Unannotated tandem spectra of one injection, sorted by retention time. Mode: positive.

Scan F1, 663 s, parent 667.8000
87.0471 6
90.9781 3
117.0915 3
158.9669 6
226.9558 17
380.2527 5
409.2750 4
409.7790 3
438.2913 4
447.3011 4
467.3125 4
496.8402 3
505.3427 5
667.7988 100

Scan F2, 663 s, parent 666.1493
87.0455 38
90.9776 17
157.1077 16
158.9661 34
226.9552 100
380.2532 21
389.2573 30
438.2937 24
447.3008 32
467.8179 16
495.2718 15
505.3403 19
551.3340 16
563.3798 23

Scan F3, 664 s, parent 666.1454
87.0451 34
90.9782 19
117.0947 18
158.9675 59
226.9542 100
380.2543 21
409.2706 26
438.2907 20
438.7975 21
447.2969 36
467.3088 22
496.3395 30
563.3842 21
621.4283 24

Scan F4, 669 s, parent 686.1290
81.0332 11
87.0453 18
90.9773 5
158.9689 5
216.9234 4
226.9545 21
667.4620 24
667.7991 29
668.1350 11
671.1309 6
683.4456 7
683.9565 6
684.4507 8
686.1285 100

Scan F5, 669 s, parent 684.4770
87.0450 100
145.0900 45
200.1269 56
203.1328 62
216.9250 36
226.9555 69
229.1493 39
233.1765 44
261.1714 45
394.2386 40
417.2542 35
667.4642 50
670.7944 45
671.1423 46

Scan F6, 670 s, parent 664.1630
117.0924 31
158.9686 45
226.9544 100
313.2009 29
380.2527 23
389.2549 32
409.2756 39
438.2940 29
438.7933 24
447.2948 50
467.3083 27
505.3392 30
563.3854 29
621.4255 38

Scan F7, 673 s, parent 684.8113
87.0459 100
90.9784 18
117.0924 19
158.9686 25
216.9315 24
226.9562 70
229.1472 29
414.2631 23
417.2516 21
423.2698 20
481.3039 19
667.4629 22
670.7871 26
671.1284 24

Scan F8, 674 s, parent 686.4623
87.0452 13
158.9676 3
203.1309 4
226.9591 3
261.1760 3
533.3336 3
667.4671 6
667.7987 6
668.1333 3
670.7933 4
671.1279 3
683.4583 4
684.4687 3
686.4639 100

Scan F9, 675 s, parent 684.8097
81.0342 21
87.0448 100
117.0918 19
157.1197 22
203.1309 29
226.9565 51
417.2514 29
423.2716 21
591.3772 24
649.4231 27
670.7952 40
671.1299 24
671.4615 38
671.7963 24

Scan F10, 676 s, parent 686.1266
87.0441 13
200.1278 3
203.1311 5
226.9541 8
229.1457 4
261.1750 3
409.2726 3
417.2490 5
667.4634 4
670.7941 5
671.1154 4
671.7993 4
684.4613 4
686.1276 100

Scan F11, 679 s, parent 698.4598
87.0461 15
90.9790 14
158.9652 31
226.9549 100
294.9406 11
362.9323 15
559.5191 12
560.5165 6
695.4728 20
695.8045 18
696.1390 11
696.4722 10
696.8217 7
698.4599 92

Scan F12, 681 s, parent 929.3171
97.1023 6
226.9533 11
265.2551 9
283.2662 6
309.2823 100
310.2877 23
311.2941 5
905.9716 14
906.3033 11
906.6479 7
906.9751 5
926.3325 4
927.6536 4
929.3221 82

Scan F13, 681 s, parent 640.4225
87.0473 9
158.9686 9
226.9538 14
617.4114 9
617.9122 7
640.4177 100

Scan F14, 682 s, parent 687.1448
117.0900 4
175.1366 3
226.9525 5
380.2465 3
389.2556 4
409.2743 5
447.3000 5
467.3181 4
496.3311 3
563.3852 4
621.4335 4
679.4651 4
685.4471 4
687.1443 100

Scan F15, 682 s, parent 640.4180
87.0444 9
158.9666 6
163.0004 6
200.9543 6
216.9246 11
226.9568 6
230.9849 6
283.2648 6
298.9731 6
617.4133 7
638.1803 6
640.4169 100

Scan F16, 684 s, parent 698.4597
158.9656 28
218.9227 5
226.9546 100
294.9440 7
362.9322 9
675.4532 5
695.4686 7
696.1362 8
696.4761 8
696.7144 7
698.4569 98

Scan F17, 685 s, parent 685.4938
117.0917 59
158.9676 54
226.9573 75
389.2513 100
409.2746 100
438.2908 99
447.2921 98
467.3124 89
496.3376 92
505.3323 61
621.4144 73
679.4610 73
683.4603 83
683.9502 56

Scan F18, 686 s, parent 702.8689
87.0439 8
90.9780 11
158.9659 20
200.1254 9
226.9550 100
227.9603 4
258.1711 3
294.9435 6
362.9296 20
430.9163 4
690.4719 3
699.4638 12
699.9746 3
700.4692 4

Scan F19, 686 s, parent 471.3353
64.9784 6
471.3319 100

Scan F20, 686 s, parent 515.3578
90.9763 6
107.9688 4
158.9652 22
175.0356 10
226.9566 11
243.9431 4
469.3159 8
513.3408 4
515.3594 100

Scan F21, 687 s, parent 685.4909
87.0450 62
117.0927 95
175.1327 64
226.9542 81
409.2684 92
438.2917 62
447.2943 100
467.3107 61
496.3336 54
505.3374 86
525.3555 54
563.3828 85
621.4252 82
679.4579 62

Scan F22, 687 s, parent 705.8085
87.0452 16
90.9791 6
158.9664 18
200.1234 5
226.9538 73
294.9406 7
362.9278 10
669.4340 4
686.8036 20
687.1443 24
687.4774 11
690.1456 6
690.4753 7
705.8083 100

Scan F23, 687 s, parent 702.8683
87.0443 29
90.9775 13
158.9666 28
203.1328 9
226.9548 100
227.9591 9
294.9472 7
362.9314 18
430.9218 10
690.1433 10
690.4618 9
690.8120 7
699.4664 13
699.9682 10

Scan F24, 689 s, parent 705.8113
87.0456 16
90.9769 3
158.9660 11
200.1227 4
203.1309 4
226.9538 41
294.9420 4
362.9279 4
430.9191 3
686.8073 9
687.1422 11
687.4822 8
690.1387 4
705.8087 100

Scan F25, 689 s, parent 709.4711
158.9688 5
226.9570 8
686.8100 35
687.1459 43
687.4797 35
687.8156 21
690.4711 5
705.4760 6
705.8113 92
706.1426 100
706.4771 81
706.8086 24
707.1487 7
707.4609 7

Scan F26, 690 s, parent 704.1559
87.0449 21
90.9760 6
158.9667 22
175.1372 4
203.1306 7
226.9540 100
261.1718 6
294.9436 8
319.2142 5
341.2066 5
362.9285 9
430.9191 5
686.8137 8
690.1360 5

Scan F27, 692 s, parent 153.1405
96.0816 9
123.0939 3
125.1090 10
153.1406 100

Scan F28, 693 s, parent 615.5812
87.0461 3
90.9769 3
158.9670 3
175.9569 2
226.9537 4
243.9509 2
573.3796 2
611.8975 3
612.3934 8
613.4222 5
615.5842 100

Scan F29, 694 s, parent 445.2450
90.9791 12
158.9657 15
341.1967 6
399.2372 16
400.2415 6
443.3167 9
443.3421 14
445.2442 100

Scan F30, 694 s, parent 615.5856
87.0449 2
158.9672 5
217.1022 2
226.9533 4
573.3638 2
611.8916 2
612.3914 5
612.8932 2
613.3986 3
613.4384 4
615.5857 100

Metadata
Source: Mus musculus
MS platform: maXis
Preparation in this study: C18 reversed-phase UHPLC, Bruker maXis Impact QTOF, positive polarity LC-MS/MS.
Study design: Untargeted LC-MS/MS metabolomics of mouse samples from a study of type I and type II natural killer T cells in non-alcoholic steatohepatitis.
Sample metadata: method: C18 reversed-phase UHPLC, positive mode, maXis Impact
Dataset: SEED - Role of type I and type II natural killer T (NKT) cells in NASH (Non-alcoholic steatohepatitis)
